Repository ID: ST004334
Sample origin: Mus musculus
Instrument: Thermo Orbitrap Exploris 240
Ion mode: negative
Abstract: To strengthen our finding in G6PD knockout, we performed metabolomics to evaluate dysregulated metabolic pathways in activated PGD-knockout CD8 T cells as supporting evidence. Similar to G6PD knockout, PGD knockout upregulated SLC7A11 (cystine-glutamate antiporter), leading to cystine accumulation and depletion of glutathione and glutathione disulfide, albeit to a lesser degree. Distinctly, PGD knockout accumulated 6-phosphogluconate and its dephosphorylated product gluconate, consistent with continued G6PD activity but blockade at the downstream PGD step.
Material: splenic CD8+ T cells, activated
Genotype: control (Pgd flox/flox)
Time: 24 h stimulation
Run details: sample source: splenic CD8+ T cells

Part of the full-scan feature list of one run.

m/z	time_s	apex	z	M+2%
866.556	239	9.3e4	-	-
742.540	239	9.1e4	-	-
840.577	239	8.3e4	1	-
774.545	239	8.2e4	-	-
179.038	239	7.9e4	-	-
98.025	239	7.9e4	-	-
714.509	239	7.5e4	-	-
194.046	239	7.5e4	-	-
74.025	239	6.7e4	-	-
367.066	239	6.1e4	-	-
209.046	239	5.6e4	-	-
177.023	239	4.5e4	-	-
776.561	239	4.5e4	-	-
86.025	239	4.4e4	-	-
283.119	239	4.3e4	-	-
736.493	239	4.2e4	-	-
145.051	239	4.2e4	-	-
641.091	239	3.8e4	-	-
70.946	240	2.7e5	-	-
72.943	240	1.9e5	-	-
297.135	240	1.8e5	-	-
816.533	240	1.2e5	1	-
333.110	240	1.1e5	-	-
846.588	240	1.0e5	-	-
158.082	240	5.0e4	-	-
335.108	240	3.8e4	-	-
123.902	241	6.4e5	-	-
818.555	241	1.8e5	1	-
357.154	241	5.2e4	-	-
816.577	241	4.8e4	-	-
796.545	242	4.3e4	-	-
792.540	243	3.3e5	1	-
790.561	243	8.0e4	1	-
790.522	243	3.4e4	-	-
764.508	244	5.3e4	1	-
820.572	245	4.1e5	1	15
174.059	245	4.0e5	-	-
766.524	245	3.7e5	1	26
794.553	245	2.4e5	1	7
818.593	245	9.6e4	1	-
806.557	245	3.9e4	1	-
76.970	246	1.8e5	-	-
740.501	246	1.1e5	1	30
885.551	246	1.1e5	1	13
764.545	246	1.0e5	1	-
834.530	246	8.6e4	1	-
883.535	246	8.2e4	1	-
792.576	246	6.7e4	1	-
73.030	247	4.0e5	-	-
738.493	247	6.5e4	1	-
370.107	247	5.4e4	1	-
836.546	247	3.7e4	1	-
857.520	247	3.4e4	1	-
174.059	248	4.4e5	-	-
121.041	248	4.2e5	1	-
365.070	248	1.7e5	-	-
132.900	248	4.5e4	-	-
810.530	248	4.2e4	1	-
178.051	250	6.3e5	-	-
74.962	250	6.2e4	-	-
227.693	250	4.7e4	-	-
279.081	251	4.0e5	-	-
135.895	251	9.9e4	-	-
136.892	252	3.0e5	-	-
315.058	252	1.4e5	1	36
193.070	252	1.3e5	-	-
166.018	253	1.1e5	-	-
179.054	253	5.9e4	-	-
181.051	253	5.7e4	-	-
228.043	253	3.9e4	-	-
125.900	254	3.2e5	-	-
526.165	254	1.9e5	1	5
190.054	254	7.8e4	-	-
134.061	254	4.0e4	-	-
173.829	256	3.7e5	-	-
92.928	257	5.2e5	-	-
208.935	257	3.8e5	-	-
170.833	257	2.8e5	1	-
195.811	257	2.0e5	-	-
199.805	257	1.2e5	-	-
169.837	257	5.8e4	-	-
170.997	257	3.7e4	-	-
197.808	258	2.6e5	-	-
162.839	258	6.5e4	-	-
150.887	258	4.6e4	-	-
313.130	259	3.5e5	1	-
210.932	259	1.6e5	-	-
312.909	259	1.6e5	1	36
149.061	259	1.3e5	1	-
194.906	259	6.2e4	-	-
152.884	259	4.9e4	-	-
286.912	259	4.7e4	-	-
172.958	259	4.7e4	-	-
208.935	260	4.0e5	-	-
94.925	260	3.8e5	-	-
119.017	260	2.5e5	-	-
250.982	260	1.2e5	-	-
252.979	260	4.2e4	-	-
336.899	260	3.9e4	1	-
170.833	262	3.1e5	-	-
160.842	262	5.7e4	-	-
172.831	263	2.1e5	-	-
89.024	264	6.0e5	-	-
168.836	268	1.9e5	-	-
134.047	268	6.5e4	-	-
174.829	268	5.6e4	-	-
223.029	268	5.2e4	-	-
356.102	268	3.6e4	-	-
94.925	269	3.5e5	-	-
332.059	269	1.2e5	1	33
119.976	270	7.1e4	-	-
225.026	270	4.4e4	-	-
324.086	270	4.3e4	-	-
123.902	271	4.4e5	-	-
125.900	271	3.1e5	-	-
155.002	271	1.1e5	-	-
92.928	273	5.2e5	-	-
174.829	274	5.2e4	-	-
134.895	275	6.7e5	-	-
94.925	275	3.6e5	-	-
170.833	275	3.0e5	-	-
293.055	275	1.0e5	1	32
125.900	276	3.4e5	-	-
70.946	280	4.5e5	-	-
153.982	280	8.7e4	-	-
123.902	282	4.5e5	-	-
72.943	282	4.2e5	-	-
116.004	282	3.6e5	-	-
118.001	282	2.5e5	-	-
111.020	283	3.9e5	-	-
280.070	283	2.7e5	1	49
278.073	283	2.0e5	1	-
128.999	284	2.1e5	-	-
89.024	286	4.9e5	-	-
293.066	286	7.3e4	-	-
291.069	286	5.1e4	-	-
92.928	287	5.2e5	-	-
72.943	287	5.1e5	-	-
192.067	287	4.7e5	-	-
116.004	287	3.8e5	-	-
208.935	287	2.9e5	-	-
258.991	289	6.5e4	-	-
125.036	289	4.8e4	-	-
295.063	289	3.4e4	-	-
72.943	292	6.1e5	-	-
301.104	292	3.6e4	-	-
254.997	293	1.1e5	1	-
276.978	293	7.1e4	-	-
116.004	295	5.0e5	-	-
118.001	295	3.4e5	-	-
256.994	295	1.5e5	-	-
210.034	295	5.1e4	-	-
170.833	296	2.2e5	-	-
241.083	296	1.1e5	-	-
212.031	296	5.3e4	-	-
201.033	296	3.6e4	-	-
94.925	298	3.5e5	-	-
330.919	298	1.6e5	1	39
276.932	298	4.1e4	-	-
329.923	298	3.4e4	-	-
94.981	299	6.1e5	-	-
132.868	299	3.6e5	-	-
128.999	301	2.7e5	-	-
199.036	301	1.3e5	-	-
197.039	301	1.2e5	-	-
116.004	302	5.9e5	-	-
92.928	302	5.4e5	-	-
118.001	302	4.0e5	-	-
130.996	302	1.7e5	-	-
198.954	302	4.8e4	-	-
252.942	302	4.5e4	-	-
92.928	305	5.1e5	-	-
94.981	305	4.9e5	-	-
171.832	307	3.6e5	-	-
118.001	309	4.4e5	-	-
192.067	309	4.3e5	-	-
123.902	310	3.3e5	-	-
108.902	310	5.0e4	-	-
116.004	313	6.4e5	-	-
92.928	313	5.1e5	-	-
96.922	315	5.5e4	-	-
125.900	318	2.4e5	-	-
228.963	318	3.4e4	-	-
92.928	319	5.3e5	-	-
87.973	321	5.6e5	-	-
118.001	321	5.0e5	-	-
92.928	325	5.3e5	-	-
142.973	325	4.8e5	-	-
128.999	325	2.5e5	-	-
140.976	328	5.5e5	-	-
74.940	328	4.2e5	-	-
123.902	328	3.6e5	-	-
112.986	328	3.2e5	-	-
195.976	328	2.8e5	-	-
123.949	328	2.3e5	-	-
144.970	328	1.9e5	-	-
144.035	328	1.7e5	-	-
146.032	328	1.1e5	-	-
153.978	328	8.5e4	-	-
252.039	328	4.6e4	-	-
